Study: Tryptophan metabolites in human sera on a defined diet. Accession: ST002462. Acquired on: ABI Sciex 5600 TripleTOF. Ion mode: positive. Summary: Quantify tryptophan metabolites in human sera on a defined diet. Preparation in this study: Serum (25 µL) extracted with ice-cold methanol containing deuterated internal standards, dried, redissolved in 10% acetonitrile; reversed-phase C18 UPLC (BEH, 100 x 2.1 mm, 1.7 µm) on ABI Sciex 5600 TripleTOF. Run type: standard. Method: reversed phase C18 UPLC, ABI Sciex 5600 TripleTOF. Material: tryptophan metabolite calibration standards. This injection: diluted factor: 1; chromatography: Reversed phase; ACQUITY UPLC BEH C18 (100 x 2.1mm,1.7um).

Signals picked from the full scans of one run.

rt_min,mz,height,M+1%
11.62,234.010,1.7e2,-
11.62,209.141,1.6e2,-
11.62,129.081,1.6e2,-
11.62,275.924,1.5e2,-
11.62,262.889,1.5e2,-
11.62,147.128,1.5e2,-
11.62,172.011,1.5e2,-
11.62,255.262,1.5e2,-
11.62,217.884,1.4e2,-
11.62,267.154,1.3e2,-
11.62,185.006,1.3e2,-
11.62,165.107,1.3e2,-
11.62,215.116,1.3e2,-
11.62,209.106,1.3e2,-
11.62,263.194,1.3e2,-
11.62,102.100,1.2e2,-
11.62,132.975,1.2e2,-
11.62,201.030,1.2e2,-
11.62,122.093,1.0e2,-
11.62,144.116,9.9e1,-
11.62,143.120,9.2e1,-
11.62,100.120,7.7e1,-
11.62,235.233,7.1e1,-
11.62,137.978,6.7e1,-
11.62,82.020,5.3e1,-
11.65,153.143,9.0e1,-
11.65,134.083,8.5e1,-
11.65,135.130,6.6e1,-
11.69,336.173,2.3e2,-
11.69,185.135,2.0e2,-
11.69,221.142,2.0e2,-
11.69,245.108,1.8e2,-
11.69,349.227,1.5e2,-
11.69,197.102,1.4e2,-
11.69,181.142,1.4e2,-
11.69,150.041,1.4e2,-
11.69,331.250,1.3e2,-
11.69,165.082,1.3e2,-
11.69,178.142,1.3e2,-
11.69,249.216,1.2e2,-
11.69,124.052,1.1e2,-
11.69,177.109,1.0e2,-
11.69,100.942,9.9e1,-
11.69,271.296,8.1e1,-
11.69,95.961,6.1e1,-
11.69,91.019,6.0e1,-
11.69,86.948,5.8e1,-
11.73,175.996,2.0e2,-
11.73,95.094,1.7e2,-
11.73,155.098,1.5e2,-
11.73,111.091,1.0e2,-
11.73,154.983,9.9e1,-
11.73,392.336,9.5e1,-
11.73,268.136,8.6e1,-
11.73,229.169,7.3e1,-
11.73,111.128,7.1e1,-
11.73,97.108,6.7e1,-
11.73,88.119,6.7e1,-
11.73,77.947,5.6e1,-
11.77,212.905,2.0e2,-
11.77,121.113,1.7e2,-
11.77,101.950,1.7e2,-
11.77,218.955,1.7e2,-
11.77,235.125,1.7e2,-
11.77,127.054,1.6e2,-
11.77,87.943,1.6e2,-
11.77,237.139,1.6e2,-
11.77,215.916,1.5e2,-
11.77,158.101,1.4e2,-
11.77,141.997,1.4e2,-
11.77,130.098,1.3e2,-
11.77,157.140,1.3e2,-
11.77,139.089,1.1e2,-
11.77,155.123,1.1e2,-
11.77,169.140,1.1e2,-
11.77,110.019,1.0e2,-
11.77,129.983,1.0e2,-
11.77,141.084,9.3e1,-
11.77,203.076,8.4e1,-
11.77,182.102,7.7e1,-
11.77,105.079,6.4e1,-
11.81,85.001,2.0e2,-
11.81,199.119,1.6e2,-
11.81,53.847,1.3e2,-
11.81,79.005,1.2e2,-
11.81,125.108,1.2e2,-
11.81,56.015,9.1e1,-
11.81,186.242,7.2e1,-
11.88,271.121,2.5e2,-
11.88,261.160,2.2e2,-
11.88,201.098,1.3e2,-
11.88,300.181,1.2e2,-
11.88,355.157,1.2e2,-
11.88,115.086,1.1e2,-
12.00,293.210,1.3e2,-
12.00,184.906,1.1e2,-
12.00,144.011,1.0e2,-
12.00,351.349,1.0e2,-
12.00,253.137,9.4e1,-
12.00,209.175,9.4e1,-
12.00,274.308,7.6e1,-
12.00,116.083,6.4e1,-
12.04,97.975,2.2e2,-
12.04,57.938,1.2e2,-
12.04,193.106,9.6e1,-
12.04,155.124,9.4e1,-
12.04,128.083,9.0e1,-
12.04,123.128,7.2e1,-
12.04,88.083,5.4e1,-
12.08,159.980,2.1e2,-
12.08,215.116,1.4e2,-
12.08,164.161,1.1e2,-
12.08,211.120,1.1e2,-
12.08,105.964,1.0e2,-
12.08,179.163,7.9e1,-
12.08,109.075,7.9e1,-
12.11,213.135,1.9e2,-
12.11,279.192,1.8e2,-
12.11,199.115,1.5e2,-
12.11,307.191,1.2e2,-
12.11,191.126,1.1e2,-
12.11,81.076,1.0e2,-
12.11,325.202,9.7e1,-
12.11,266.207,8.6e1,-
12.11,101.068,8.5e1,-
12.11,239.156,7.7e1,-
12.11,131.963,6.5e1,-
12.11,212.905,5.1e1,-
12.11,153.070,5.1e1,-
12.11,72.086,4.7e1,-
12.15,91.513,1.8e2,-
12.15,104.080,1.5e2,-
12.15,139.053,1.2e2,-
12.15,113.070,1.2e2,-
12.15,119.098,1.2e2,-
12.15,281.207,1.1e2,-
12.15,97.073,1.0e2,-
12.15,133.115,9.8e1,-
12.15,196.908,8.9e1,-
12.15,139.979,7.5e1,-
12.23,353.204,1.5e2,-
12.23,363.122,1.3e2,-
12.23,140.988,1.1e2,-
12.23,166.105,8.2e1,-
12.23,210.113,7.6e1,-
12.23,235.234,6.7e1,-
12.27,227.191,2.1e2,-
12.27,291.192,1.8e2,-
12.27,155.098,1.1e2,-
12.27,141.082,7.1e1,-
12.27,125.119,6.7e1,-
12.31,220.206,2.5e2,-
12.31,226.207,2.4e2,-
12.31,220.139,2.4e2,-
12.31,241.280,2.3e2,-
12.31,268.221,2.3e2,-
12.31,123.110,2.2e2,-
12.31,275.197,2.0e2,-
12.31,223.124,2.0e2,-
12.31,295.190,2.0e2,-
12.31,293.175,1.9e2,-
12.31,141.996,1.9e2,-
12.31,188.075,1.8e2,-
12.31,131.130,1.8e2,-
12.31,273.201,1.7e2,-
12.31,144.998,1.7e2,-
12.31,253.211,1.7e2,-
12.31,125.108,1.7e2,-
12.31,124.051,1.6e2,-
12.31,153.143,1.6e2,-
12.31,223.158,1.6e2,-
12.31,137.073,1.5e2,-
12.31,195.160,1.5e2,-
12.31,147.128,1.4e2,-
12.31,207.161,1.4e2,-
12.31,251.157,1.4e2,-
12.31,174.100,1.3e2,-
12.31,113.046,1.3e2,-
12.31,209.178,1.2e2,-
12.31,197.176,1.2e2,-
12.31,217.184,1.1e2,-
12.31,186.137,1.0e2,-
12.31,185.175,1.0e2,-
12.31,199.193,9.3e1,-
12.31,118.975,8.0e1,-
12.31,177.183,7.6e1,-
12.31,143.004,6.8e1,-
12.31,87.052,6.2e1,-
12.31,159.133,6.0e1,-
12.31,107.058,4.9e1,-
12.34,157.101,1.6e2,-
12.34,181.105,1.5e2,-
12.34,163.128,8.8e1,-
12.34,249.176,8.8e1,-
12.42,242.313,2.1e2,-
12.42,352.357,1.5e2,-
12.42,138.142,7.3e1,-
12.46,179.126,2.2e2,-
12.46,153.108,1.4e2,-
12.46,180.127,1.0e2,-
12.46,143.121,6.7e1,-
12.50,265.209,9.7e1,-
12.50,255.189,9.6e1,-
12.50,137.110,8.5e1,-
12.50,81.059,7.4e1,-
12.50,169.141,7.3e1,-
12.50,52.008,7.1e1,-
12.50,86.103,7.0e1,-
12.50,86.066,5.6e1,-
12.50,86.948,5.4e1,-
12.57,221.179,1.8e2,-
12.57,172.188,1.5e2,-
12.57,253.172,1.3e2,-
12.57,301.181,1.3e2,-
12.57,257.170,1.2e2,-
12.57,251.194,1.1e2,-
12.57,253.207,1.0e2,-
12.57,88.119,8.7e1,-
12.57,204.160,8.5e1,-
12.57,74.065,8.2e1,-
12.57,249.217,7.3e1,-
12.57,309.244,6.9e1,-
12.57,98.068,4.7e1,-
12.57,76.938,3.1e1,-
12.61,102.100,2.3e2,-
12.61,336.169,2.0e2,-
12.61,177.129,1.9e2,-
12.61,171.097,1.8e2,-
12.61,115.103,1.5e2,-
12.61,233.107,1.5e2,-
12.61,222.177,1.2e2,-
12.61,100.084,1.1e2,-
12.61,225.175,1.1e2,-
12.61,91.018,6.8e1,-
12.69,169.105,1.5e2,-
12.69,98.992,1.5e2,-
12.69,203.076,1.3e2,-
12.69,300.184,1.2e2,-
12.69,323.189,1.0e2,-
12.69,239.263,9.1e1,-
12.69,235.233,6.3e1,-
12.69,163.166,4.1e1,-
12.77,209.103,1.1e2,-
12.77,161.114,6.4e1,-
12.77,112.085,5.4e1,-
12.84,241.136,1.8e2,-
12.88,296.258,1.1e2,-
12.88,239.194,7.7e1,-
12.88,195.157,7.3e1,-
12.88,419.368,7.0e1,-
12.88,153.072,6.2e1,-
12.92,263.194,1.6e2,-
12.92,309.170,1.3e2,-
12.92,329.051,1.1e2,-
12.92,265.137,1.1e2,-
12.92,351.146,9.4e1,-
12.92,249.176,9.2e1,-
12.92,266.204,5.6e1,-
13.00,269.207,1.8e2,-
13.00,227.127,9.5e1,-
13.03,128.970,2.2e2,-
13.03,307.190,2.0e2,-
13.03,295.227,1.8e2,-
13.03,193.180,1.7e2,-
13.03,293.209,1.4e2,-
13.03,237.139,1.4e2,-
13.03,207.198,1.1e2,-
13.03,206.112,1.1e2,-
13.03,353.201,1.1e2,-
13.03,373.320,1.0e2,-
13.03,191.125,9.7e1,-
13.03,170.111,9.5e1,-
13.03,109.074,8.2e1,-
13.03,139.089,6.5e1,-
13.03,111.054,6.5e1,-
13.03,338.389,6.0e1,-
13.07,393.346,1.8e2,-
13.07,209.180,1.5e2,-
13.07,341.137,1.5e2,-
13.07,191.201,1.5e2,-
13.07,153.143,1.4e2,-
13.07,367.257,1.4e2,-
13.07,107.095,1.3e2,-
13.07,123.067,1.3e2,-
13.07,245.910,7.9e1,-
13.07,185.176,7.7e1,-
13.07,141.107,6.1e1,-
13.11,291.193,2.2e2,-
13.11,95.058,1.9e2,-
13.11,151.146,5.6e1,-
13.15,227.226,2.4e2,-
13.15,149.111,1.2e2,-
13.15,233.128,8.8e1,-
13.15,54.036,8.5e1,-
13.15,191.167,6.2e1,-
13.15,163.166,5.8e1,-
13.19,285.240,2.0e2,-
13.19,111.128,1.9e2,-
13.23,349.231,2.3e2,-
13.23,193.144,2.0e2,-
13.23,355.114,1.8e2,-
13.23,199.192,1.8e2,-
13.23,393.270,1.5e2,-
13.23,141.998,1.5e2,-
13.23,225.212,1.4e2,-
13.23,207.160,1.3e2,-
13.23,257.168,1.3e2,-
13.23,327.250,1.3e2,-
13.23,207.127,1.2e2,-
13.23,256.256,1.2e2,-
13.23,241.207,1.1e2,-
13.23,169.105,1.1e2,-
13.23,285.206,1.0e2,-
13.23,177.110,9.7e1,-
13.23,127.972,9.6e1,-
13.23,127.123,8.1e1,-
13.23,355.153,8.0e1,-
13.23,129.080,7.9e1,-
13.23,123.129,7.7e1,-
13.23,177.183,7.7e1,-
13.23,265.175,7.2e1,-
13.23,143.004,6.9e1,-
13.23,221.216,6.8e1,-
13.26,123.093,1.7e2,-
13.26,337.280,1.1e2,-
13.26,139.054,1.1e2,-
13.26,323.225,9.5e1,-
13.26,253.138,9.4e1,-
13.26,229.168,8.9e1,-
13.26,225.172,8.7e1,-
13.26,215.113,8.1e1,-
13.26,179.089,7.3e1,-
13.26,122.976,5.6e1,-
13.30,313.186,2.2e2,-
13.30,141.009,1.6e2,-
13.30,182.982,1.5e2,-
13.30,181.179,8.1e1,-
13.34,218.137,1.5e2,-
13.34,429.300,1.3e2,-
13.34,91.513,1.2e2,-
13.34,355.298,9.0e1,-
13.34,302.182,8.5e1,-
13.34,235.230,8.3e1,-
13.34,132.080,7.9e1,-
13.34,90.984,7.3e1,-
13.34,116.154,6.2e1,-
13.34,105.080,6.0e1,-
13.34,377.275,5.3e1,-
13.38,371.359,1.5e2,-
13.38,239.152,1.5e2,-
13.38,149.108,1.0e2,-
13.38,265.138,1.0e2,-
13.46,110.070,9.2e1,-
13.46,255.265,7.1e1,-
13.49,54.036,9.8e1,-
13.53,383.355,2.4e2,-
13.53,197.138,2.2e2,-
13.53,251.157,2.2e2,-
13.53,249.176,2.1e2,-
13.53,242.313,2.0e2,-
13.53,384.369,2.0e2,-
13.53,199.192,1.7e2,-
13.53,258.128,1.4e2,-
13.53,414.287,1.4e2,-
13.53,179.162,1.3e2,-
13.53,181.104,1.2e2,-
13.53,138.142,1.2e2,-
13.53,155.123,1.1e2,-
13.53,323.259,1.1e2,-
13.53,97.073,1.0e2,-
13.53,420.374,8.9e1,-
13.53,133.943,8.9e1,-
13.53,144.081,8.9e1,-
13.53,170.113,8.6e1,-
13.53,301.113,7.9e1,-
13.53,167.124,7.6e1,-
13.53,107.059,5.8e1,-
13.57,237.176,1.6e2,-
13.57,191.126,1.3e2,-
13.57,369.238,1.1e2,-
13.57,281.170,9.8e1,-
13.57,240.224,8.8e1,-
13.57,137.073,7.6e1,-
13.65,169.104,1.4e2,-
13.65,367.221,1.4e2,-
13.65,367.292,1.3e2,-
13.65,267.155,1.2e2,-
13.65,427.295,1.2e2,-
13.65,135.131,8.9e1,-
13.65,111.091,8.5e1,-
13.65,257.279,7.3e1,-
13.69,281.206,2.5e2,-
13.69,139.125,2.3e2,-
13.69,234.120,2.1e2,-
13.69,269.244,2.1e2,-
13.69,121.113,1.6e2,-
13.69,121.041,1.3e2,-
13.69,167.055,9.4e1,-
13.69,87.070,6.7e1,-
13.72,215.150,2.2e2,-
